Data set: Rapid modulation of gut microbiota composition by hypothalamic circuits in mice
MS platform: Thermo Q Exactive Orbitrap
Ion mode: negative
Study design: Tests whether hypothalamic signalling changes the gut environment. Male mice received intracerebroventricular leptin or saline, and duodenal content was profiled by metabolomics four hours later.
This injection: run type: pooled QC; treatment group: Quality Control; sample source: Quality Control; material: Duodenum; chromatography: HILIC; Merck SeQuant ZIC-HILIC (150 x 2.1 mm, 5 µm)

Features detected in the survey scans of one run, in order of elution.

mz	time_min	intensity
91.0232	22.95	6.6e4
343.8939	22.95	5.5e4
210.8677	22.95	5.4e4
181.9385	22.95	5.1e4
139.0049	22.95	4.3e4
170.8850	22.95	4.0e4
146.0293	22.95	3.9e4
191.8628	22.95	3.9e4
132.0313	22.95	3.7e4
195.9064	22.95	3.3e4
295.2276	22.95	3.3e4
153.9012	22.95	3.2e4
199.8875	23.00	6.0e4
115.0161	23.00	5.3e4
244.9856	23.00	4.5e4
144.0315	23.00	2.8e4
185.0130	23.00	2.8e4
238.9319	23.05	4.4e4
172.9423	23.11	3.9e4
208.9741	23.11	3.2e4
68.9958	23.16	4.1e5
265.9504	23.16	7.9e4
194.0828	23.16	3.7e4
333.9383	23.16	3.6e4
316.8745	23.16	3.5e4
248.9604	23.27	1.3e5
303.2328	23.27	1.1e5
158.9796	23.27	9.5e4
204.9250	23.27	6.4e4
248.9218	23.27	6.2e4
186.8650	23.27	5.1e4
292.9868	23.27	5.1e4
187.9351	23.27	4.8e4
187.8731	23.27	3.6e4
171.9873	23.27	3.5e4
313.9307	23.27	3.3e4
316.9212	23.32	4.6e4
195.0518	23.32	3.9e4
112.0417	23.32	3.7e4
175.0258	23.32	3.2e4
174.0029	23.37	2.6e5
90.9920	23.37	1.0e5
289.9019	23.37	4.9e4
148.0449	23.37	4.0e4
224.0417	23.37	3.2e4
209.9496	23.43	5.8e4
154.9973	23.43	3.9e4
144.0314	23.43	3.9e4
206.9223	23.43	3.3e4
142.9973	23.48	5.5e4
68.9958	23.53	3.8e5
91.0277	23.53	3.6e5
143.0724	23.53	3.7e4
228.0644	23.53	3.2e4
177.9535	23.53	2.9e4
144.0677	23.53	2.4e4
270.9350	23.59	4.4e4
155.0474	23.59	3.0e4
209.0671	23.59	3.0e4
196.9219	23.64	5.1e4
159.0674	23.64	3.0e4
136.8957	23.70	8.3e4
262.9114	23.70	8.2e4
277.9061	23.70	7.2e4
163.9147	23.70	7.0e4
146.9609	23.70	6.1e4
190.9503	23.70	5.9e4
338.8592	23.70	4.1e4
164.0727	23.70	2.5e4
226.9096	23.75	4.3e5
92.9754	23.75	3.2e5
194.9249	23.75	3.0e5
260.9158	23.75	1.9e5
209.9196	23.75	1.8e5
342.8550	23.75	5.7e4
182.9200	23.75	5.0e4
152.9970	23.75	4.6e4
150.9356	23.75	3.8e4
146.9245	23.80	3.2e5
90.9981	23.80	2.7e5
228.9049	23.80	1.8e5
247.8924	23.80	1.5e5
148.9198	23.80	9.7e4
328.9037	23.80	9.7e4
90.9343	23.80	7.0e4
148.9401	23.80	6.4e4
340.8599	23.80	6.0e4
245.9028	23.80	5.8e4
308.8467	23.80	4.5e4
296.8917	23.80	4.0e4
199.8911	23.80	3.4e4
216.8813	23.86	2.2e5
211.9142	23.86	1.4e5
82.9465	23.86	7.7e4
246.8949	23.86	5.2e4
142.0519	23.86	3.8e4
138.8918	23.86	3.2e4
250.8874	23.86	2.6e4
272.9306	23.86	2.5e4
191.9294	23.86	2.3e4
